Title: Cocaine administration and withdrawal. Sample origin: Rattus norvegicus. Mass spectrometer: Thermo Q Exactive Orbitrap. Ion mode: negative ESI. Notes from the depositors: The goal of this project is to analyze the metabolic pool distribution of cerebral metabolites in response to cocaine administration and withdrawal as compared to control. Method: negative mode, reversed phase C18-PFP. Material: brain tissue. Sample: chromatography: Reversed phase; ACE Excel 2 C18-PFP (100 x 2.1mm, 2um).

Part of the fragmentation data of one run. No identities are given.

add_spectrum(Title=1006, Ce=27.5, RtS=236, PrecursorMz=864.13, mzs=np.array([847.67,853.93,848.37,841.80,837.67,843.83,838.31,852.00,809.49,842.65,819.37,803.38,844.63,774.35]), intensities=np.array([100,83,64,38,27,25,22,21,20,18,13,13,8,8]))

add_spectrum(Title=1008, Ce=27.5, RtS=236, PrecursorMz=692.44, mzs=np.array([468.31,337.13,674.31,469.47,675.37,450.14,338.19,424.51,223.10,546.25,319.21,322.02]), intensities=np.array([100,45,34,17,9,8,8,7,5,5,3,3]))

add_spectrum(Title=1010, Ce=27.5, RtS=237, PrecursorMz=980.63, mzs=np.array([785.67,757.17,721.66,750.23,880.68,843.27,962.60,742.27,758.06,784.68,971.72,834.22,903.04,881.60]), intensities=np.array([100,84,25,23,20,15,13,13,13,12,12,8,7,7]))

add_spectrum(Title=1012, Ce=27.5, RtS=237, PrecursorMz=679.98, mzs=np.array([669.03,669.66,661.83,423.44,662.70,664.89]), intensities=np.array([100,60,17,6,3,2]))

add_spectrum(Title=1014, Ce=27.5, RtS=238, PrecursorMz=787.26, mzs=np.array([771.92,768.91,764.23,776.17,771.31,772.61,742.53,775.07,765.01,761.13,767.50,757.05,735.43,761.79]), intensities=np.array([100,89,68,39,24,22,20,17,13,11,9,7,6,6]))

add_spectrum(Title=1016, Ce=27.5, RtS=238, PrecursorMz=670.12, mzs=np.array([657.10,637.36,643.42,658.27,654.79,634.19,366.41,482.32,639.91,659.46,631.60,651.49,630.84,660.50]), intensities=np.array([100,90,82,59,47,34,23,21,19,18,15,15,14,12]))

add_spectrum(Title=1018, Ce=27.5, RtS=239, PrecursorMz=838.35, mzs=np.array([826.21,823.22,821.50,822.47,825.60,770.75,775.30,818.39,782.71,819.07,778.07,796.83,804.43,824.35]), intensities=np.array([100,76,74,59,53,34,29,27,24,23,23,22,20,17]))

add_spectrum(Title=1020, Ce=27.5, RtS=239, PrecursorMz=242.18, mzs=np.array([225.00,181.13,226.09,182.15,197.06,198.02]), intensities=np.array([100,61,13,6,3,2]))

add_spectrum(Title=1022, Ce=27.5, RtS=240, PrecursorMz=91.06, mzs=np.array([90.92,70.88,59.02,88.89]), intensities=np.array([100,8,5,5]))

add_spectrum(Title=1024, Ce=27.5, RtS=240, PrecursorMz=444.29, mzs=np.array([400.23,426.33,315.28,314.28,425.67,427.25,401.37,224.98,382.31,128.02,146.10,181.11,316.26,383.35]), intensities=np.array([100,59,51,36,22,19,18,18,17,15,10,8,6,4]))

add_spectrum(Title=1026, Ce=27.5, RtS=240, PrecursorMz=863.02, mzs=np.array([818.42,850.66,766.33,812.35,839.73,819.25,844.38,845.12,472.52,788.19,846.16,487.17,840.53,839.03]), intensities=np.array([100,28,23,20,18,16,14,12,10,10,10,9,7,6]))

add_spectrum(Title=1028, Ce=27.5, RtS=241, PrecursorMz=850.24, mzs=np.array([828.67,827.86,806.28,829.73,806.91,835.11,819.68,818.66,832.23,783.91,805.60,804.61,834.16]), intensities=np.array([100,70,17,6,5,5,4,3,3,2,2,2,2]))

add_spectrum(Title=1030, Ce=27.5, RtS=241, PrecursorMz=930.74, mzs=np.array([886.54,889.77,885.74,912.91,880.30,487.42,918.20,918.85,912.18,908.57,890.69,843.42,914.33,837.95]), intensities=np.array([100,47,41,35,30,26,26,21,19,16,16,16,13,10]))

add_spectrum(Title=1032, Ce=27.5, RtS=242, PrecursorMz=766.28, mzs=np.array([751.71,741.78,756.38,735.55,726.07,745.68,750.37,725.38,746.39,739.65,744.76,687.16,736.19,747.03]), intensities=np.array([100,83,81,59,50,48,32,20,20,17,15,12,12,12]))

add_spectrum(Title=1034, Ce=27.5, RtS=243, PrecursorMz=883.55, mzs=np.array([752.43,753.46,708.45,632.45,673.39,536.42,709.39,674.48,542.32]), intensities=np.array([100,40,5,4,4,3,2,2,2]))

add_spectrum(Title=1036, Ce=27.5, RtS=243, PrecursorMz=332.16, mzs=np.array([245.08,211.13,246.10,167.07,119.93]), intensities=np.array([100,15,5,3,3]))

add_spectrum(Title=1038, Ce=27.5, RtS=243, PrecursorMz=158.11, mzs=np.array([158.33,113.01,140.11,139.08,101.00,141.11,99.11,113.91,95.03,98.13,116.96,103.88]), intensities=np.array([100,1,1,1,1,1,1,1,1,1,1,1]))

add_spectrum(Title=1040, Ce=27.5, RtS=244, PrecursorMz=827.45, mzs=np.array([756.18,757.06,741.15,815.73,779.04,483.79,503.93,747.16,779.85,809.63,493.78,811.33,487.84,812.58]), intensities=np.array([100,33,23,17,13,11,8,7,7,7,6,6,6,6]))

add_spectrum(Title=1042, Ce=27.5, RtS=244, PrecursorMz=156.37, mzs=np.array([156.38,137.05,139.03,110.98,112.98,101.04,137.91,127.99,99.95,95.09,139.88,114.11]), intensities=np.array([100,1,1,1,1,1,1,1,1,1,1,1]))

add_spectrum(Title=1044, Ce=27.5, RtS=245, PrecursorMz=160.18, mzs=np.array([159.21,160.25]), intensities=np.array([100,10]))

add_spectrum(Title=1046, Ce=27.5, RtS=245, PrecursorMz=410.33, mzs=np.array([392.20,281.20,127.95,393.25,366.28,282.30,391.30,367.35,365.15]), intensities=np.array([100,70,26,22,14,12,10,4,4]))

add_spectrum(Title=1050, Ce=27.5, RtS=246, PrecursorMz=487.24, mzs=np.array([469.17,442.96,323.33,244.01,424.20,357.37,399.31,394.39,408.44,167.04,358.07,440.07,413.31,367.71]), intensities=np.array([100,21,14,12,11,10,8,7,6,5,5,5,4,4]))

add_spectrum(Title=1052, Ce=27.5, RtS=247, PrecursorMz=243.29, mzs=np.array([78.84,225.17,198.08]), intensities=np.array([100,3,2]))

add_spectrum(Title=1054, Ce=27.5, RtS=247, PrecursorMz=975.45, mzs=np.array([487.25,567.28]), intensities=np.array([100,39]))

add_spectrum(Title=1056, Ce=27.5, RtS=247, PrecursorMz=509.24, mzs=np.array([491.21,389.32,492.19,473.29,390.32,474.30,508.94]), intensities=np.array([100,29,25,14,9,5,3]))

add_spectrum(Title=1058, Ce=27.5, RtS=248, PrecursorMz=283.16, mzs=np.array([221.12,265.15,222.18,266.12]), intensities=np.array([100,67,11,8]))

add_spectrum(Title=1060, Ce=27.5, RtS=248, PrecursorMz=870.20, mzs=np.array([858.15,855.31,853.45,802.86,850.97,850.26,829.09,836.59,854.42,810.06,807.40,832.07,820.92,805.91]), intensities=np.array([100,53,51,47,28,27,24,23,22,18,15,14,12,12]))

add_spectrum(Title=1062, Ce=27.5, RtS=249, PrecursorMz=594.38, mzs=np.array([576.29,496.33,514.34,577.36,497.32,515.26,528.28,478.33]), intensities=np.array([100,56,34,30,16,11,4,2]))

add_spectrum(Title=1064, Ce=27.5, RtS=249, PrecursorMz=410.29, mzs=np.array([392.21,281.19,127.95,393.23,282.22,366.28,367.37]), intensities=np.array([100,87,20,17,11,9,4]))

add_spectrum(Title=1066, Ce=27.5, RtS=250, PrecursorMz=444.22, mzs=np.array([426.28,315.21,400.23,127.99,146.10,271.24,427.33,314.21,316.26,401.28,354.25,425.60,382.29,272.32]), intensities=np.array([100,62,58,34,32,22,19,16,11,9,7,7,5,4]))

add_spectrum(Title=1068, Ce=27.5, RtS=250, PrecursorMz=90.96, mzs=np.array([90.98,70.99,59.02,88.93]), intensities=np.array([100,7,6,2]))

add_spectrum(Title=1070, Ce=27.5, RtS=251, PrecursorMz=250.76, mzs=np.array([96.91,78.93,206.95,235.11,205.97,220.11,179.15,178.18,233.06,188.82,240.53,231.97,186.73,183.87]), intensities=np.array([100,16,15,11,8,8,7,5,5,4,3,3,2,2]))

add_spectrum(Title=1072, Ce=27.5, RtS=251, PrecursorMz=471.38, mzs=np.array([396.37,427.37,409.31,352.26,453.29,356.27,397.35,454.41,428.31,357.44,339.26,410.35,353.29,414.38]), intensities=np.array([100,54,52,50,35,30,27,14,14,13,12,10,10,7]))

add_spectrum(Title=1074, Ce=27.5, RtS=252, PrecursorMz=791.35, mzs=np.array([766.76,776.73,767.60,770.69,757.12,771.51,769.13,760.57]), intensities=np.array([100,49,10,4,3,3,3,2]))

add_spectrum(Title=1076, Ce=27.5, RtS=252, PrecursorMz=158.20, mzs=np.array([158.13,112.90,139.02,111.81,84.94,114.10,141.08,115.16,97.09]), intensities=np.array([100,7,5,5,2,1,1,1,1]))

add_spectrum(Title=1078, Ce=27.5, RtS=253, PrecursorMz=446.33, mzs=np.array([428.20,402.33,128.03,429.26,273.20,403.36,317.12,146.04,401.04,255.12,274.39,318.31,384.20,415.31]), intensities=np.array([100,50,23,23,21,17,17,8,6,4,3,3,3,3]))

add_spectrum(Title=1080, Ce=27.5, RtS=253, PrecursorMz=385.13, mzs=np.array([305.08,306.06,341.28,367.11]), intensities=np.array([100,21,2,2]))

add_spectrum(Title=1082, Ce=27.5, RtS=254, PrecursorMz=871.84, mzs=np.array([855.80,861.61,851.85,772.21,845.80,849.91,782.30,798.14,852.62,817.50,807.42,787.86,856.67,788.59]), intensities=np.array([100,70,66,59,54,39,35,23,20,17,13,12,11,10]))

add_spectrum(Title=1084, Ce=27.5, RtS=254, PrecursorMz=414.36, mzs=np.array([396.21,339.24,352.29,370.30,397.31,321.22,340.30,353.38,357.30,277.32,371.31,334.30,322.33,378.42]), intensities=np.array([100,82,57,42,22,18,15,13,11,10,10,4,3,3]))

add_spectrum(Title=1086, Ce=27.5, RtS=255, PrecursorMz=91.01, mzs=np.array([91.01,70.92,59.05,88.92]), intensities=np.array([100,10,6,3]))

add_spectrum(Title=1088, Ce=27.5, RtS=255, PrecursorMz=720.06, mzs=np.array([705.28,690.72,676.32,675.66,706.16,691.51]), intensities=np.array([100,91,30,13,5,3]))

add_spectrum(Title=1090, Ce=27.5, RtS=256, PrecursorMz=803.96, mzs=np.array([779.50,789.54,763.55,783.53,773.25,773.89,793.87,788.71,787.86,724.94,784.48,767.51,769.50,734.91]), intensities=np.array([100,93,46,42,42,27,25,18,16,12,12,11,10,10]))

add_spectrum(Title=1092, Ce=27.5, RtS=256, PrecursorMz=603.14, mzs=np.array([591.84,592.55]), intensities=np.array([100,2]))

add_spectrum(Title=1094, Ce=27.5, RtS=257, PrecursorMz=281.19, mzs=np.array([263.14]), intensities=np.array([100]))

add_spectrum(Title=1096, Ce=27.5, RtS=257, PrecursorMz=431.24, mzs=np.array([160.03,304.09,161.03,288.16,412.22,161.92,305.19,243.91,413.30,386.55,414.24,325.31,391.29]), intensities=np.array([100,36,14,6,6,5,5,5,4,4,4,2,2]))

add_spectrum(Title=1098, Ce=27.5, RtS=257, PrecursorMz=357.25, mzs=np.array([339.29,321.29,340.32,277.24,312.02,295.07,312.89,322.25,281.06,278.15,236.97,338.22]), intensities=np.array([100,25,25,10,7,6,6,4,4,3,3,2]))

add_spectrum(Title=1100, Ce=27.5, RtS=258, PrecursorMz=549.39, mzs=np.array([463.37,487.37,531.39,464.44,488.48,532.44,505.18,415.36,305.21,504.12,233.23]), intensities=np.array([100,70,50,30,20,13,3,3,3,2,2]))

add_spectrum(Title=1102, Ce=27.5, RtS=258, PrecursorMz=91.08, mzs=np.array([90.89,70.96,89.02,58.95]), intensities=np.array([100,8,4,4]))

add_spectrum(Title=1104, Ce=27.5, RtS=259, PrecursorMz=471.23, mzs=np.array([396.34,453.35,427.44,409.34,352.30,397.40,356.29,410.45,454.40,426.75,428.32,339.29,414.30,353.41]), intensities=np.array([100,50,42,36,31,21,17,10,10,8,8,7,7,5]))

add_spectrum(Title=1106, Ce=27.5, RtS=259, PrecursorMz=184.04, mzs=np.array([138.96,165.12,89.03,167.08,140.11,101.03,109.12,124.63,68.90,113.13,153.10,140.98,97.05,150.90]), intensities=np.array([100,44,36,35,35,20,17,11,9,8,7,7,7,6]))

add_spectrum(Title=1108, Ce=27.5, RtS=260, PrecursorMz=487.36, mzs=np.array([361.37,469.17,442.43,345.31,383.30,468.16,446.05,413.33,470.26,362.34,443.47,360.77,464.85,289.23]), intensities=np.array([100,37,37,37,34,34,28,24,22,21,20,19,16,14]))

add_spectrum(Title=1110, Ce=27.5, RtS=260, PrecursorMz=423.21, mzs=np.array([405.11,154.00,378.28,379.32,406.12,404.19,361.04,392.28,401.15,303.31,335.19,360.13,380.08,391.03]), intensities=np.array([100,59,53,38,30,20,19,19,18,15,14,14,14,13]))

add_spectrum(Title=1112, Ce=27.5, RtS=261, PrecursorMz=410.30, mzs=np.array([281.09,127.97,282.29,366.16,145.84,392.27,391.14,367.25,365.14,322.92,393.25,251.95,289.15,280.05]), intensities=np.array([100,48,21,17,6,6,5,4,4,4,3,2,2,2]))

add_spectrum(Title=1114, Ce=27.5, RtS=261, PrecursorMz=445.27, mzs=np.array([427.24,325.29,400.12,363.30,426.12,428.17,364.35,315.17,326.19,383.23,361.41,402.31,382.18,401.01]), intensities=np.array([100,66,64,58,44,31,28,23,17,16,14,12,12,11]))

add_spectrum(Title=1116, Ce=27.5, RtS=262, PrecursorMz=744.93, mzs=np.array([734.85,735.56,703.70,709.64,699.92,729.22,697.24,732.80,704.68,698.01,609.57]), intensities=np.array([100,56,9,9,5,5,4,3,3,2,2]))

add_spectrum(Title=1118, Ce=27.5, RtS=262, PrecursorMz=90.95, mzs=np.array([90.90,70.89,58.96,89.04]), intensities=np.array([100,9,7,4]))

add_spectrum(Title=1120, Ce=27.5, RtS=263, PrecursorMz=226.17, mzs=np.array([184.09,183.49,185.08,182.08,167.12,153.13,181.08,83.09]), intensities=np.array([100,12,9,5,3,3,3,2]))

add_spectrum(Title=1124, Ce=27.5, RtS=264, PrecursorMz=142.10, mzs=np.array([142.18,123.05,112.90,97.13,101.01,70.93,99.12,113.95,133.00,102.99,127.08,125.04,124.08,86.12]), intensities=np.array([100,5,5,4,3,2,2,1,1,1,1,1,1,1]))

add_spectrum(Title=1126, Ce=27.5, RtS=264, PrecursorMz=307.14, mzs=np.array([259.14,261.16,260.27,262.11,262.95,278.96,289.15,233.20,257.24,245.11]), intensities=np.array([100,80,19,13,9,8,7,4,4,3]))

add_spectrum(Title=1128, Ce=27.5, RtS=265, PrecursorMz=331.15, mzs=np.array([287.18,269.12,161.93,313.26,243.23,288.18,270.20,314.29,244.23,189.13,295.25,163.13,312.34,252.74]), intensities=np.array([100,60,47,38,31,10,9,6,6,4,4,3,3,3]))
